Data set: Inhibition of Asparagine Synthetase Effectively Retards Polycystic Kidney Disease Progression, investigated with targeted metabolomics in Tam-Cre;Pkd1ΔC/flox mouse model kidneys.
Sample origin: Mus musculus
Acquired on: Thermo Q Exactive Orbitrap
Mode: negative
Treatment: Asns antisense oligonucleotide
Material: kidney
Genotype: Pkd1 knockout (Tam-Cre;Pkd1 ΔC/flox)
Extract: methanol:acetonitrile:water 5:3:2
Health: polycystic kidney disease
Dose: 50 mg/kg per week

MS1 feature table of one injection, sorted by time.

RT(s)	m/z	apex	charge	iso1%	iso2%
177	841.579	1.5e5	-	-	-
177	127.001	1.3e5	-	-	-
177	199.851	8.1e4	-	-	-
177	760.513	7.4e4	-	-	-
177	93.824	7.2e4	-	-	-
177	165.041	7.0e4	-	-	-
177	305.249	1.6e5	-	-	-
177	459.119	1.2e5	-	-	-
177	397.255	8.6e4	-	-	-
177	115.004	1.5e5	-	-	-
177	97.328	1.4e5	-	-	-
177	218.858	1.2e5	-	-	-
177	927.525	8.9e4	-	-	-
177	411.170	6.7e4	-	-	-
177	311.296	3.5e5	1	27	-
177	836.538	2.3e5	-	-	-
177	106.926	1.4e5	-	-	-
177	134.897	9.8e4	-	-	-
177	809.518	9.7e4	-	-	-
177	419.320	9.6e4	-	-	-
177	316.779	7.7e4	-	-	-
177	313.078	7.5e4	-	-	-
177	417.322	7.3e4	-	-	-
178	83.025	6.4e5	-	-	-
178	106.041	4.7e5	-	-	-
178	253.217	1.7e5	-	-	-
178	892.607	1.5e5	-	-	-
178	367.272	9.8e4	-	-	-
178	65.015	9.8e4	-	-	-
178	261.985	6.5e4	-	-	-
178	201.113	6.4e4	-	-	-
178	661.560	1.9e5	-	-	-
178	221.082	7.8e4	-	-	-
178	93.824	6.9e4	-	-	-
178	227.202	6.9e4	-	-	-
178	145.051	9.0e4	-	-	-
178	80.975	7.5e4	-	-	-
178	366.221	1.1e5	-	-	-
178	234.976	8.5e4	-	-	-
178	122.976	8.4e4	-	-	-
178	168.989	7.8e4	-	-	-
178	116.961	6.7e4	-	-	-
179	116.933	4.8e5	-	-	-
179	835.534	4.0e5	-	-	-
179	116.935	2.7e5	-	-	-
179	375.309	1.3e5	-	-	-
179	404.328	1.1e5	-	-	-
179	71.014	7.2e4	-	-	-
179	185.046	6.6e4	-	-	-
179	592.364	6.5e4	-	-	-
179	161.046	1.1e5	-	-	-
179	134.047	9.7e4	-	-	-
179	273.134	9.1e4	-	-	-
179	126.936	8.3e4	-	-	-
179	389.282	6.5e4	-	-	-
179	140.986	1.7e5	-	-	-
179	309.174	9.1e4	-	-	-
179	393.312	6.7e4	-	-	-
179	598.370	6.6e4	-	-	-
180	865.579	1.1e5	-	-	-
180	127.040	1.0e5	-	-	-
180	66.010	9.2e4	-	-	-
180	671.565	9.2e4	-	-	-
180	222.121	6.5e4	-	-	-
180	341.270	4.1e5	1	19	-
180	141.017	3.0e5	-	-	-
180	116.894	9.2e4	-	-	-
180	116.963	8.8e4	-	-	-
180	307.195	7.0e4	-	-	-
180	845.610	2.6e5	-	-	-
180	499.364	1.7e5	-	-	-
180	97.328	1.3e5	-	-	-
180	851.563	1.0e5	-	-	-
180	464.315	9.4e4	-	-	-
180	501.221	8.5e4	-	-	-
180	367.215	7.2e4	-	-	-
180	375.278	1.5e5	-	-	-
180	171.139	1.0e5	-	-	-
180	450.296	9.2e4	-	-	-
180	219.852	7.9e4	-	-	-
181	203.056	9.6e4	-	-	-
181	405.304	6.6e4	-	-	-
181	702.597	1.2e5	-	-	-
181	237.099	9.4e4	-	-	-
181	341.196	6.9e4	-	-	-
181	214.859	7.7e5	-	-	-
181	100.926	1.3e5	-	-	-
181	136.863	1.2e5	-	-	-
181	243.087	8.4e4	-	-	-
181	266.151	8.3e4	-	-	-
181	199.851	6.6e4	-	-	-
182	869.610	1.5e5	-	-	-
182	240.077	1.3e5	-	-	-
182	819.595	1.3e5	-	-	-
182	653.459	1.3e5	-	-	-
182	199.007	1.0e5	-	-	-
182	783.501	9.9e4	-	-	-
182	539.326	9.3e4	-	-	-
182	389.283	8.8e4	-	-	-
182	748.526	7.4e4	-	-	-
182	201.113	6.6e4	-	-	-
182	146.035	6.6e4	-	-	-
182	313.078	6.5e4	-	-	-
182	131.035	6.5e4	-	-	-
182	846.614	1.1e5	-	-	-
182	855.595	7.6e4	-	-	-
183	486.704	2.2e5	-	-	-
183	819.551	8.7e4	-	-	-
183	173.118	8.6e4	-	-	-
183	536.407	8.2e4	-	-	-
183	83.025	6.3e5	-	-	-
183	366.222	1.5e5	-	-	-
183	904.529	8.8e4	-	-	-
183	563.417	6.8e4	-	-	-
183	145.051	9.9e4	-	-	-
183	173.082	1.1e5	-	-	-
183	196.029	8.2e4	-	-	-
184	513.355	9.9e4	-	-	-
184	772.521	1.0e5	-	-	-
184	592.323	8.4e4	-	-	-
184	161.914	5.5e5	-	-	-
184	562.440	1.7e5	-	-	-
184	115.921	1.3e5	-	-	-
184	134.897	1.2e5	-	-	-
184	107.923	7.7e5	-	-	-
184	65.059	6.6e5	-	-	-
184	429.213	6.2e5	1	17	-
184	180.034	3.4e5	-	-	-
184	495.318	2.9e5	1	35	-
184	291.210	2.4e5	-	-	-
184	613.559	2.1e5	1	44	-
184	65.170	2.0e5	-	-	-
184	317.251	1.5e5	-	-	-
184	293.207	1.4e5	-	-	-
184	588.528	1.3e5	-	-	-
184	487.268	1.3e5	-	-	-
184	323.220	1.1e5	-	-	-
184	589.336	1.1e5	-	-	-
184	580.363	1.1e5	-	-	-
184	97.328	8.7e4	-	-	-
184	153.869	8.7e4	-	-	-
184	596.348	7.6e4	-	-	-
184	95.728	7.5e4	-	-	-
184	464.315	6.7e4	-	-	-
185	355.158	3.1e5	-	-	-
185	120.032	2.1e5	-	-	-
185	315.254	1.2e5	-	-	-
185	397.255	1.1e5	-	-	-
185	561.438	4.5e5	-	-	-
185	789.592	1.3e5	-	-	-
185	614.358	1.3e5	-	-	-
185	807.602	1.2e5	-	-	-
185	528.310	1.2e5	-	-	-
185	134.897	1.1e5	-	-	-
185	158.943	1.1e5	-	-	-
185	309.174	8.6e4	-	-	-
185	123.902	8.0e4	-	-	-
185	128.035	6.5e4	-	-	-
185	242.176	1.3e5	-	-	-
185	122.976	8.6e4	-	-	-
185	443.260	7.3e4	-	-	-
185	135.043	6.9e4	-	-	-
185	337.236	1.7e5	-	-	-
186	368.266	5.8e5	-	-	-
186	687.578	1.4e5	-	-	-
186	353.200	1.2e5	-	-	-
186	97.328	1.1e5	-	-	-
186	152.002	9.0e4	-	-	-
186	869.610	6.6e4	-	-	-
186	146.912	1.8e5	-	-	-
186	213.077	7.4e4	-	-	-
186	94.981	1.7e5	-	-	-
186	299.259	1.3e5	-	-	-
186	950.521	1.0e5	-	-	-
186	126.936	9.3e4	-	-	-
187	129.019	1.4e5	-	-	-
187	67.950	9.8e4	-	-	-
187	459.351	7.3e4	-	-	-
187	327.254	2.3e5	-	-	-
187	587.453	1.8e5	-	-	-
187	116.944	1.0e5	-	-	-
187	120.931	8.4e4	-	-	-
187	513.355	6.9e4	-	-	-
187	83.025	5.4e5	-	-	-
187	377.236	5.3e5	1	24	-
187	443.356	3.7e5	1	25	-
187	117.933	2.7e5	-	-	-
187	755.641	2.6e5	1	49	-
187	227.093	1.0e5	-	-	-
187	343.267	9.1e4	-	-	-
187	97.931	8.7e4	-	-	-
187	131.035	8.4e4	-	-	-
187	821.566	8.2e4	-	-	-
187	395.293	7.4e4	-	-	-
187	363.252	6.8e4	-	-	-
187	271.119	6.5e4	-	-	-
187	563.504	1.5e5	-	-	-
187	877.508	1.0e5	-	-	-
187	805.579	7.3e4	-	-	-
187	75.009	6.7e4	-	-	-
188	317.225	2.1e5	-	-	-
188	392.317	1.3e5	-	-	-
188	702.597	1.0e5	-	-	-
188	344.174	7.3e4	-	-	-
188	539.326	6.8e4	-	-	-
188	876.505	1.7e5	-	-	-
188	922.490	1.3e5	-	-	-
188	158.935	1.2e5	-	-	-
188	115.921	1.1e5	-	-	-
188	174.934	8.3e4	-	-	-
188	157.087	6.5e4	-	-	-
188	116.964	9.6e4	-	-	-
188	145.965	7.2e4	-	-	-
188	865.579	7.1e4	-	-	-
189	159.942	3.5e5	-	-	-
189	366.222	1.9e5	-	-	-
189	116.893	9.7e4	-	-	-
189	157.123	8.9e4	-	-	-
189	924.504	8.1e4	-	-	-
189	273.134	7.8e4	-	-	-
189	162.914	6.7e4	-	-	-
189	375.278	1.1e5	-	-	-
189	97.328	1.1e5	-	-	-
189	901.508	8.6e4	-	-	-
189	551.362	8.3e4	-	-	-
189	66.010	7.0e4	-	-	-
189	866.590	6.7e4	-	-	-
189	99.926	8.0e5	-	-	-
189	116.923	2.2e5	-	-	-
189	160.038	7.8e4	-	-	-
190	536.406	1.2e5	-	-	-
190	521.397	8.5e4	-	-	-
190	259.082	7.4e4	-	-	-
190	446.171	6.7e4	-	-	-
190	194.049	6.5e4	-	-	-
190	389.296	1.9e5	-	-	-
190	403.306	1.3e5	-	-	-
190	116.895	8.5e4	-	-	-
190	855.595	8.1e4	-	-	-
190	171.048	7.5e4	-	-	-
190	486.274	7.1e4	-	-	-
190	108.423	1.8e5	-	-	-
190	367.270	1.3e5	-	-	-
190	474.388	1.2e5	-	-	-
190	158.943	1.1e5	-	-	-
190	97.328	1.1e5	-	-	-
190	923.493	9.0e4	-	-	-
190	215.056	8.7e4	-	-	-
190	199.007	8.6e4	-	-	-
190	393.278	8.5e4	-	-	-
190	196.028	8.0e4	-	-	-
190	573.310	7.8e4	-	-	-
190	97.066	7.0e4	-	-	-
190	100.934	8.1e5	-	-	-
190	417.322	1.8e5	-	-	-
190	500.720	1.5e5	2	72	-
191	80.917	5.6e5	-	-	-
191	134.897	9.9e4	-	-	-
191	136.863	1.7e5	-	-	-
191	389.288	8.8e4	-	-	-
191	441.250	8.2e4	-	-	-
191	136.965	7.9e4	-	-	-
191	127.040	7.1e4	-	-	-
191	637.560	1.4e5	-	-	-
191	213.077	1.0e5	-	-	-
191	417.205	7.4e4	-	-	-
191	819.551	7.1e4	-	-	-
191	145.051	8.7e4	-	-	-
191	65.015	8.6e4	-	-	-
192	670.300	8.4e4	-	-	-
192	84.009	8.1e4	-	-	-
192	389.331	8.8e4	-	-	-
192	928.533	6.5e4	-	-	-
192	593.373	4.0e5	-	-	-
192	887.566	3.3e5	-	-	-
192	617.482	9.9e4	-	-	-
192	687.578	9.6e4	-	-	-
193	393.296	1.9e5	-	-	-
193	797.534	1.6e5	-	-	-
193	501.221	1.5e5	-	-	-
193	487.205	1.4e5	-	-	-
193	215.860	1.1e5	-	-	-
193	158.943	1.1e5	-	-	-
193	97.328	1.1e5	-	-	-
193	126.936	1.0e5	-	-	-
193	369.259	9.8e4	-	-	-
193	222.121	8.9e4	-	-	-
193	512.290	6.8e4	-	-	-
193	82.954	1.1e5	-	-	-
193	196.028	1.1e5	-	-	-
193	133.992	7.7e4	-	-	-
193	75.009	7.6e4	-	-	-
193	241.217	6.8e4	-	-	-
193	313.079	1.2e5	-	-	-
193	355.285	1.1e5	-	-	-
193	878.591	9.3e4	-	-	-
193	297.120	9.3e4	-	-	-
193	573.310	8.7e4	-	-	-
193	345.883	7.4e4	-	-	-
193	343.995	7.3e4	-	-	-
193	521.387	7.3e4	-	-	-
193	512.720	6.9e4	-	-	-
194	194.906	8.0e5	-	-	-
194	888.568	1.3e5	-	-	-
194	165.041	1.1e5	-	-	-
194	248.582	1.2e5	-	-	-
194	645.130	9.2e4	-	-	-
194	83.025	4.2e5	-	-	-
194	599.544	3.6e5	1	44	-
194	513.355	1.0e5	-	-	-
194	866.590	9.3e4	-	-	-
194	431.356	6.9e4	-	-	-
194	99.045	6.6e4	-	-	-
195	395.293	9.6e4	-	-	-
195	199.851	1.0e5	-	-	-
195	227.202	8.2e4	-	-	-
195	950.521	6.5e4	1	73	-
195	411.170	1.4e5	-	-	-
195	112.988	1.8e5	-	-	-
195	136.893	1.2e5	-	-	-
195	433.333	8.8e4	-	-	-
195	241.072	8.5e4	-	-	-
195	136.965	8.4e4	-	-	-
195	487.710	8.0e4	-	-	-
196	389.326	1.9e5	-	-	-
196	173.082	9.0e4	-	-	-
196	365.273	7.6e4	-	-	-
196	158.934	1.1e5	-	-	-
196	158.943	1.1e5	-	-	-
196	136.863	1.0e5	-	-	-
196	229.108	9.7e4	-	-	-
196	327.180	8.5e4	-	-	-
196	160.943	2.3e5	-	-	-
196	389.292	2.1e5	-	-	-
196	101.934	1.2e5	-	-	-
196	927.525	1.1e5	-	-	-
196	194.049	8.2e4	-	-	-
196	843.595	7.2e4	-	-	-
196	401.141	6.9e4	-	-	-
197	83.025	4.3e5	-	-	-
197	535.403	2.1e5	-	-	-
197	199.061	8.9e4	-	-	-
197	114.020	7.2e4	-	-	-
197	145.050	6.5e4	-	-	-
197	106.926	1.2e5	-	-	-
197	97.328	8.7e4	-	-	-
197	157.087	8.4e4	-	-	-
197	393.278	4.6e5	1	24	54
197	218.852	4.1e5	-	-	-
197	403.306	2.9e5	1	18	-
197	273.134	8.7e4	-	-	-
197	137.987	7.1e4	-	-	-
198	389.286	7.7e4	-	-	-
198	313.079	6.9e4	-	-	-
198	83.025	7.3e5	-	-	-
198	168.989	1.0e5	-	-	-
198	287.114	8.7e4	-	-	-
198	901.508	8.5e4	-	-	-
198	536.406	7.2e4	-	-	-
198	99.926	7.1e5	-	-	-
198	561.438	7.1e4	-	-	-
198	185.118	6.8e4	-	-	-
199	117.931	1.1e5	-	-	-
199	212.979	7.6e4	-	-	-
199	819.595	1.0e5	-	-	-
199	116.949	9.4e4	-	-	-
200	365.236	1.2e5	-	-	-
200	316.779	9.2e4	-	-	-
200	227.092	8.5e4	-	-	-
200	122.976	8.4e4	-	-	-
200	599.544	5.0e5	1	52	-
200	431.356	1.3e5	-	-	-
200	687.578	1.0e5	-	-	-
200	392.317	9.0e4	-	-	-
200	134.897	7.8e4	-	-	-
200	221.082	6.6e4	-	-	-
200	116.910	8.7e4	-	-	-
200	161.046	7.4e4	-	-	-
200	950.521	6.7e4	-	-	-
201	366.217	1.2e5	-	-	-
201	115.950	8.9e4	-	-	-
201	315.145	8.2e4	-	-	-
201	259.082	7.8e4	-	-	-
201	146.035	7.4e4	-	-	-
201	158.943	1.3e5	-	-	-
201	913.581	1.1e5	-	-	-
201	65.015	9.4e4	-	-	-
201	195.906	9.1e4	-	-	-
201	355.285	7.5e4	-	-	-
201	159.030	6.5e4	-	-	-
201	389.292	1.7e5	-	-	-
201	342.173	1.1e5	-	-	-
201	841.579	9.2e4	-	-	-
201	97.328	8.3e4	-	-	-
201	327.181	8.0e4	-	-	-
201	375.278	6.7e4	-	-	-
202	223.028	1.0e5	-	-	-
202	214.859	7.7e5	-	-	-
202	99.926	7.4e5	-	-	-
202	146.912	1.7e5	-	-	-
